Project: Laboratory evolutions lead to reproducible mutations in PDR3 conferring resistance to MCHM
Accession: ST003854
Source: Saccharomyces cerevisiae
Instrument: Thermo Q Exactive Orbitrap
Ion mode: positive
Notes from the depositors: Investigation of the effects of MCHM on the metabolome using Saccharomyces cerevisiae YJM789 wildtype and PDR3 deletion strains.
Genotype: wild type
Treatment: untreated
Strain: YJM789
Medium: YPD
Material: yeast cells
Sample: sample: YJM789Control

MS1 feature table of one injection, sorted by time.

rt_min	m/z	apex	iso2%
1.27	141.102	1.0e5	-
1.27	140.986	8.6e4	-
1.28	340.261	6.2e5	-
1.28	302.099	6.0e5	-
1.28	365.192	3.7e5	-
1.28	224.012	2.7e5	-
1.28	83.066	2.2e5	-
1.28	235.170	1.5e5	-
1.28	102.132	1.5e5	-
1.28	146.154	1.2e5	-
1.28	262.134	1.2e5	-
1.28	176.071	1.1e5	-
1.28	158.097	1.1e5	-
1.28	358.368	1.0e5	-
1.29	274.103	1.3e6	-
1.29	118.123	1.3e6	-
1.29	233.079	3.2e5	-
1.29	321.131	2.0e5	-
1.29	85.068	1.5e5	-
1.29	330.337	1.5e5	-
1.29	239.176	1.1e5	-
1.29	303.290	8.8e4	-
1.31	470.225	1.5e6	-
1.31	259.006	5.5e5	-
1.31	169.170	2.7e5	-
1.31	130.093	2.5e5	-
1.31	75.094	1.8e5	-
1.31	307.123	1.7e5	-
1.31	395.168	1.2e5	-
1.31	259.115	1.2e5	-
1.32	100.113	2.0e6	-
1.32	171.186	1.6e6	-
1.32	83.072	4.2e5	-
1.32	492.207	4.0e5	-
1.32	229.093	3.8e5	-
1.32	262.038	3.4e5	-
1.32	198.160	2.3e5	-
1.32	409.183	1.8e5	-
1.32	453.167	1.8e5	-
1.32	138.115	1.7e5	-
1.32	544.301	1.5e5	-
1.33	371.156	1.8e6	-
1.33	152.022	8.3e5	-
1.33	241.155	4.8e5	-
1.33	393.138	4.5e5	-
1.33	121.061	4.5e5	-
1.33	160.026	2.8e5	-
1.33	117.066	1.5e5	-
1.33	404.256	1.4e5	-
1.33	185.165	1.1e5	-
1.35	145.076	1.5e6	-
1.35	307.033	7.0e5	-
1.35	194.118	5.7e5	-
1.35	176.128	3.4e5	-
1.35	169.097	3.1e5	-
1.35	213.149	2.5e5	-
1.35	456.368	2.2e5	-
1.35	437.193	2.2e5	-
1.36	118.066	1.4e6	-
1.36	127.098	1.1e6	-
1.36	302.171	9.2e5	-
1.36	395.203	8.3e5	-
1.36	93.071	7.3e5	-
1.36	130.534	7.3e5	-
1.36	267.145	5.8e5	-
1.36	183.087	4.9e5	-
1.36	264.114	3.5e5	-
1.36	98.513	3.3e5	-
1.36	137.059	3.3e5	-
1.36	181.537	3.0e5	-
1.36	272.161	2.6e5	-
1.36	213.983	2.3e5	-
1.36	148.061	2.0e5	-
1.36	167.082	1.8e5	-
1.36	185.989	1.5e5	-
1.37	279.171	1.8e6	-
1.37	381.187	1.0e6	-
1.37	289.140	7.4e5	-
1.37	203.053	6.6e5	-
1.37	198.097	6.3e5	-
1.37	98.985	5.6e5	-
1.37	109.023	5.5e5	-
1.37	89.507	5.2e5	-
1.37	180.539	5.2e5	-
1.37	76.040	5.1e5	-
1.37	159.025	4.1e5	-
1.37	385.183	3.2e5	-
1.37	171.077	3.1e5	-
1.37	179.539	3.0e5	-
1.37	172.957	1.7e5	-
1.37	61.049	1.5e5	-
1.39	244.177	8.7e5	-
1.39	110.522	5.9e5	-
1.39	177.135	5.6e5	-
1.39	191.151	4.9e5	-
1.39	181.038	2.5e5	-
1.40	319.060	1.8e6	-
1.40	229.166	1.4e6	-
1.40	219.207	1.3e6	-
1.40	236.163	1.0e6	-
1.40	248.174	5.2e5	-
1.40	274.140	5.0e5	-
1.40	245.161	3.8e5	-
1.40	321.202	2.9e5	-
1.41	306.081	1.5e6	-
1.41	133.099	1.5e6	-
1.41	299.160	1.1e6	-
1.41	158.060	8.2e5	-
1.41	318.181	5.6e5	-
1.41	232.143	5.1e5	-
1.41	156.054	3.7e5	-
1.41	186.087	2.7e5	-
1.41	173.092	1.7e5	-
1.43	204.087	1.3e6	-
1.43	325.113	1.2e6	-
1.43	182.082	9.0e5	-
1.43	127.039	6.9e5	-
1.43	322.055	6.3e5	-
1.43	181.095	4.6e5	-
1.43	190.107	4.5e5	-
1.43	168.066	3.6e5	-
1.44	145.050	1.2e6	-
1.44	175.087	7.6e5	-
1.44	131.095	4.4e5	-
1.44	125.082	4.4e5	-
1.45	144.081	2.2e6	-
1.45	115.064	2.0e6	-
1.45	77.039	1.6e6	-
1.45	107.050	1.5e6	-
1.45	91.055	1.5e6	-
1.45	57.022	1.1e6	-
1.45	253.127	7.5e5	-
1.45	373.158	6.8e5	-
1.45	55.019	6.3e5	-
1.45	104.062	4.9e5	-
1.45	73.029	4.8e5	-
1.45	74.024	3.9e5	-
1.47	243.156	2.2e6	-
1.47	174.039	1.7e6	-
1.47	228.122	1.7e6	-
1.47	328.223	1.5e6	-
1.47	148.004	1.3e6	-
1.47	75.032	1.2e6	-
1.47	55.055	1.2e6	-
1.47	178.123	7.4e5	-
1.47	743.125	6.1e5	-
1.48	148.097	2.4e6	-
1.48	69.071	1.3e6	-
1.48	163.978	7.2e5	-
1.48	115.075	5.5e5	-
1.48	177.075	4.8e5	-
1.48	83.072	2.1e5	-
1.49	74.061	2.1e6	-
1.49	146.060	1.5e6	-
1.49	182.985	1.4e6	-
1.49	130.065	7.8e5	-
1.49	200.165	5.0e5	-
1.49	87.093	4.7e5	-
1.51	200.069	1.8e6	-
1.51	286.176	5.1e5	-
1.51	192.040	4.7e5	-
1.51	226.024	4.5e5	-
1.51	89.507	3.7e5	-
1.52	241.998	1.7e6	-
1.52	237.124	1.5e6	-
1.52	140.082	1.4e6	-
1.52	209.996	1.2e6	-
1.52	151.058	1.1e6	-
1.52	56.050	1.0e6	-
1.52	182.082	9.0e5	-
1.52	135.028	8.6e5	-
1.52	143.082	7.6e5	-
1.52	157.046	7.5e5	-
1.52	279.134	6.8e5	-
1.52	102.056	4.4e5	-
1.52	321.131	4.2e5	-
1.52	201.934	3.8e5	-
1.52	84.912	3.2e5	-
1.52	137.108	2.0e5	-
1.52	374.342	1.6e5	-
1.52	281.295	1.3e5	-
1.52	90.977	1.3e5	-
1.53	385.245	2.4e6	-
1.53	288.192	2.2e6	-
1.53	196.049	1.3e6	-
1.53	157.097	1.2e6	-
1.53	275.944	1.1e6	-
1.53	423.201	9.3e5	-
1.53	55.055	9.3e5	-
1.53	393.893	6.5e5	-
1.53	326.148	5.6e5	-
1.53	104.071	3.4e5	-
1.53	217.119	3.0e5	-
1.53	445.293	2.2e5	-
1.53	128.107	1.8e5	-
1.53	409.921	1.6e5	-
1.53	86.909	1.5e5	-
1.53	727.365	1.3e5	-
1.55	277.960	1.9e6	-
1.55	237.988	1.5e6	-
